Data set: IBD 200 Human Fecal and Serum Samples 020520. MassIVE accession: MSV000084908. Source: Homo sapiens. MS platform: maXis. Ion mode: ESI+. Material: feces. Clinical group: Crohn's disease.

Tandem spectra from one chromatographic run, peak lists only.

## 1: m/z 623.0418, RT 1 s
strong (>30%): 477.989 540.006 558.017
medium (5-30%): 289.942 331.953 351.961 393.971 413.977 415.971 455.987 457.983 475.994 541.010

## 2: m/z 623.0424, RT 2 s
strong (>30%): 477.989 540.006 558.018
medium (5-30%): 289.944 331.951 393.970 413.975 415.972 455.988 475.993 541.008
weak (<5%): 351.961 457.985

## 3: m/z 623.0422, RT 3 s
strong (>30%): 477.989 540.005
medium (5-30%): 289.944 331.954 351.959 393.969 413.976 415.971 455.987 475.994 541.009 558.016
weak (<5%): 353.956 457.981 478.984

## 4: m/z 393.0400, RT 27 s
strong (>30%): 156.980 174.991
medium (5-30%): 110.974 138.970 193.001 275.005
weak (<5%): 128.984 157.982 175.993 211.010 256.995 293.016

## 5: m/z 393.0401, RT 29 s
strong (>30%): 156.980 174.991
medium (5-30%): 110.975 138.969 193.001 275.007
weak (<5%): 128.985 157.983 175.995 211.012 293.019

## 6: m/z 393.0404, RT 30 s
strong (>30%): 156.980 174.990
medium (5-30%): 110.974 138.970 193.001 275.006 293.019
weak (<5%): 128.986 157.984 211.012 256.996

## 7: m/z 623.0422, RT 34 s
strong (>30%): 477.991 540.006 558.017
medium (5-30%): 331.954 351.959 393.969 413.977 415.971 455.986 457.979 475.994 541.008

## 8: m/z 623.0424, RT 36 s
strong (>30%): 477.989 540.006 558.017
medium (5-30%): 331.954 351.959 393.971 413.976 415.971 455.987 457.984 475.992 541.009

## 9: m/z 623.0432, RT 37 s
strong (>30%): 477.989 540.006 558.017
medium (5-30%): 289.942 331.952 351.960 393.969 413.976 415.973 455.987 475.992 541.009
weak (<5%): 457.983

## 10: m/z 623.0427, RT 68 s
strong (>30%): 477.991 540.006 558.017
medium (5-30%): 289.941 331.953 351.959 393.971 413.976 415.972 455.987 457.983 475.995 541.006

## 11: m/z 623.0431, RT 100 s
strong (>30%): 477.988 540.006 558.016
medium (5-30%): 331.954 351.961 353.954 393.970 413.978 415.973 455.988 457.984 475.992 541.007 559.022

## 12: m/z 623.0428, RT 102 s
strong (>30%): 540.006 558.017
medium (5-30%): 331.953 393.971 413.975 415.973 455.986 475.995 477.988 541.009
weak (<5%): 289.943 290.925 351.962 478.978

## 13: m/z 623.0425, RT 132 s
strong (>30%): 477.988 540.005 558.016
medium (5-30%): 331.953 351.961 393.972 413.976 415.974 455.988 457.985 475.994 541.009
weak (<5%): 353.951 478.985

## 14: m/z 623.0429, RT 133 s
strong (>30%): 477.990 540.006
medium (5-30%): 289.945 331.954 351.961 393.970 413.977 415.972 455.988 457.986 475.993 541.009 558.016
weak (<5%): 333.948

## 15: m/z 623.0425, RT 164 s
strong (>30%): 540.006 558.017
medium (5-30%): 269.936 290.928 331.953 351.960 393.971 413.975 415.972 455.987 457.984 475.993 477.989 541.008

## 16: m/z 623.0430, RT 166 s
strong (>30%): 477.988 540.006
medium (5-30%): 331.954 351.958 393.967 413.977 415.971 455.989 475.994 541.007 558.019
weak (<5%): 457.985

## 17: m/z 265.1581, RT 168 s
strong (>30%): 120.079
medium (5-30%): 91.054 103.054 121.083
weak (<5%): 86.095 96.082 110.070 155.013

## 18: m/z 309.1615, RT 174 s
strong (>30%): 181.049 225.075 275.091
medium (5-30%): 104.107 129.025 151.038 173.051 226.079 231.064 260.067 276.093 280.120 309.159
weak (<5%): 126.067 131.037 145.047 146.035 153.054 154.055 167.072 168.048 169.049 182.050 232.068 242.054 259.064 261.073 263.069

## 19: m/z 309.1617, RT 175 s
strong (>30%): 181.049 225.075 275.091
medium (5-30%): 126.066 129.025 151.038 173.052 226.078 231.065 260.067 276.093 280.121
weak (<5%): 86.095 104.107 146.035 153.051 168.048 169.049 174.068 181.078 182.053 184.058 188.047 192.043 203.088 232.068 242.054 259.058 261.067 274.050 291.066 309.158

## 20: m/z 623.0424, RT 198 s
strong (>30%): 477.988 540.006 558.015
medium (5-30%): 125.992 329.960 331.954 351.959 391.975 393.971 413.978 415.974 455.988 457.981 475.993 541.010
weak (<5%): 290.926 291.941 373.969

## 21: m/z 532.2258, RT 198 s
strong (>30%): 473.143
medium (5-30%): 231.066 265.088 275.090 319.078 325.106 342.108 474.147 475.149
weak (<5%): 70.062 84.079 110.070 123.035 129.100 143.032 232.065 260.069 271.089 293.078 294.091 295.094 297.111 307.117 311.090 321.080 326.106 356.131 369.099 384.102 413.121 532.223

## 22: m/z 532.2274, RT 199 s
strong (>30%): 473.142
medium (5-30%): 143.032 265.087 275.090 293.081 319.083 357.134 474.147 475.155
weak (<5%): 88.038 219.078 231.065 237.090 250.066 260.069 276.099 295.094 297.111 325.101 342.106 383.114 386.098 427.141

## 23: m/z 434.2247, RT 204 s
strong (>30%): 107.048 123.043 155.069 183.064 193.085
medium (5-30%): 86.095 87.044 95.049 108.051 129.102 140.048 156.074 190.098 194.091 252.158 264.108
weak (<5%): 124.044 146.130 219.064

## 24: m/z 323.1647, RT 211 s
strong (>30%): 124.074 136.075 164.070
medium (5-30%): 137.078 165.072 182.080
weak (<5%): 77.038 81.066 96.079 106.067 122.059 125.078 138.091

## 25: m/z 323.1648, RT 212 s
strong (>30%): 136.074 164.070
medium (5-30%): 96.080 120.081 122.059 124.075 137.086 139.002 162.090 164.108 165.073 178.081 182.079

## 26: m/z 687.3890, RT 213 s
strong (>30%): 133.088 482.290 626.261

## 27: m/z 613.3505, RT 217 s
strong (>30%): 185.092 201.123 387.223 508.265 611.335
medium (5-30%): 202.124 229.115 496.799 541.247

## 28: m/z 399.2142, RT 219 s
strong (>30%): 399.210
medium (5-30%): 89.058 396.701
weak (<5%): 115.959 217.102 241.045 273.132 305.155 396.201

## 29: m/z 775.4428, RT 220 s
strong (>30%): 89.059 133.085 195.121 445.218

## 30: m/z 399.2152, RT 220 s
strong (>30%): 396.203 396.703
medium (5-30%): 84.081 110.032 133.084 224.103 277.124 325.003 347.198 393.208 397.210

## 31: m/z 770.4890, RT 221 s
strong (>30%): 133.085 177.107 753.455
medium (5-30%): 87.042 89.058

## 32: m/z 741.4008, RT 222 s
strong (>30%): 86.096 344.159 455.014 495.193 643.999

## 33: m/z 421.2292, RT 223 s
strong (>30%): 89.059 261.126 349.186 396.702 418.212 418.716 419.212
medium (5-30%): 86.095 120.083 133.086 144.081 177.120 188.067 189.044 305.158 313.204 317.160 361.180 375.203 393.207 396.199 405.215

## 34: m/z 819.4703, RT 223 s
strong (>30%): 177.108 197.077 366.169 401.128

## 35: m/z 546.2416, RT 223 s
strong (>30%): 487.159
medium (5-30%): 103.038 225.077 333.096 383.111 411.107 488.164
weak (<5%): 157.048 184.106 226.081 274.080 289.074 323.092 324.109 351.086 355.114 380.104 427.139 455.134 472.139 489.165 490.167

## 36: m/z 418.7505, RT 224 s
strong (>30%): 86.095 89.059 133.083 134.091 175.096 188.066 194.099 217.102 261.128 288.131 296.199 305.168 306.144 349.175 361.188 393.212 396.200

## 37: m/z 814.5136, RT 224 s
strong (>30%): 133.085
medium (5-30%): 145.088 177.111 178.120 221.136 233.135 644.013 797.471

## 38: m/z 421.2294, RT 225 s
strong (>30%): 98.978 166.088 205.099 217.108 349.183 393.213 418.217 418.717
medium (5-30%): 250.119 294.135 294.166 394.210 419.217

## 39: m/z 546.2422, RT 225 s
strong (>30%): 487.159
medium (5-30%): 103.039 225.074 289.068 333.096 355.116 383.113 385.121 411.108 412.102 427.140 488.163 489.155 546.238
weak (<5%): 129.101 181.050 256.075 285.124 334.101 351.089 413.123 429.126 430.212 472.145

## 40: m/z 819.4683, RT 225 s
strong (>30%): 819.459
weak (<5%): 622.033 659.336
